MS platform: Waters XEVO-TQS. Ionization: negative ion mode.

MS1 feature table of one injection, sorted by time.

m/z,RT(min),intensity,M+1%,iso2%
232.647,4.32,1.1e6,-,-
94.424,4.32,1.1e6,-,-
221.060,4.32,1.1e6,-,-
158.960,4.32,9.7e5,-,-
156.911,4.32,9.6e5,-,-
119.137,4.37,1.8e6,-,-
217.795,4.37,1.1e6,-,-
94.744,4.41,3.0e6,-,-
154.670,4.41,2.3e6,-,-
173.941,4.41,1.4e6,-,-
235.208,4.41,1.4e6,-,-
338.981,4.41,1.0e6,-,-
141.353,4.41,9.9e5,-,-
222.980,4.41,6.3e5,-,-
95.320,4.45,2.4e6,-,-
118.817,4.45,2.2e6,-,-
194.363,4.45,2.2e6,-,-
173.364,4.45,1.3e6,-,-
249.164,4.45,1.1e6,-,-
173.813,4.45,9.3e5,-,-
274.836,4.45,9.3e5,-,-
284.310,4.45,5.0e5,-,-
234.568,4.50,1.7e6,-,-
140.649,4.50,1.5e6,-,-
234.376,4.50,1.4e6,-,-
275.092,4.50,1.3e6,-,-
283.158,4.54,2.4e6,-,-
140.841,4.54,1.7e6,-,-
232.583,4.54,1.4e6,-,-
119.265,4.54,1.2e6,-,-
292.761,4.54,1.0e6,-,-
173.749,4.54,9.7e5,-,-
274.964,4.59,1.9e6,-,-
195.260,4.59,1.8e6,-,-
166.962,4.59,1.6e6,-,-
238.601,4.59,1.5e6,-,-
232.775,4.59,1.1e6,-,-
273.939,4.59,1.1e6,-,-
217.667,4.59,1.0e6,-,-
233.160,4.59,9.8e5,-,-
61.451,4.59,6.9e5,-,-
173.300,4.63,2.6e6,-,-
118.881,4.63,1.1e6,-,-
273.683,4.63,9.8e5,-,-
338.725,4.63,7.1e5,-,-
196.796,4.67,3.1e6,-,-
154.798,4.67,2.8e6,-,-
209.024,4.67,1.8e6,-,-
197.180,4.67,1.5e6,-,-
234.952,4.67,1.2e6,-,-
209.088,4.67,8.4e5,-,-
274.708,4.67,6.7e5,-,-
283.094,4.72,2.2e6,-,-
197.116,4.72,2.1e6,-,-
240.394,4.72,1.6e6,-,-
197.308,4.72,1.2e6,-,-
156.783,4.72,1.2e6,-,-
248.972,4.72,1.2e6,-,-
157.231,4.72,1.1e6,-,-
118.561,4.72,1.0e6,-,-
375.149,4.72,9.1e5,-,-
273.619,4.72,9.1e5,-,-
96.793,4.72,8.5e5,-,-
173.172,4.76,4.4e6,-,-
172.596,4.76,3.9e6,-,-
94.616,4.76,3.2e6,-,-
154.990,4.76,2.8e6,-,-
172.468,4.76,2.7e6,-,-
154.478,4.76,2.2e6,-,-
254.926,4.76,1.9e6,-,-
172.404,4.76,1.9e6,-,-
197.244,4.76,1.8e6,-,-
220.676,4.76,1.7e6,-,-
242.954,4.76,1.6e6,-,-
350.888,4.76,1.4e6,-,-
254.862,4.76,1.3e6,-,-
196.540,4.76,1.3e6,-,-
175.349,4.76,6.1e5,-,-
339.493,4.76,5.8e5,-,-
172.724,4.81,4.3e6,-,-
94.872,4.81,3.6e6,-,-
167.090,4.81,2.0e6,-,-
141.161,4.81,1.9e6,-,-
242.570,4.81,1.8e6,-,-
141.289,4.81,1.5e6,-,-
338.917,4.81,1.2e6,-,-
235.016,4.81,1.1e6,-,-
115.296,4.81,9.2e5,-,-
324.961,4.81,9.0e5,-,-
154.926,4.85,3.4e6,-,-
194.555,4.85,2.5e6,-,-
125.924,4.85,2.5e6,-,-
201.214,4.85,2.4e6,-,-
154.542,4.85,2.3e6,-,-
237.129,4.85,1.3e6,-,-
202.750,4.85,8.9e5,-,-
118.945,4.89,1.9e6,-,-
174.453,4.89,1.1e6,-,-
237.961,4.89,9.7e5,-,-
236.425,4.89,7.8e5,-,-
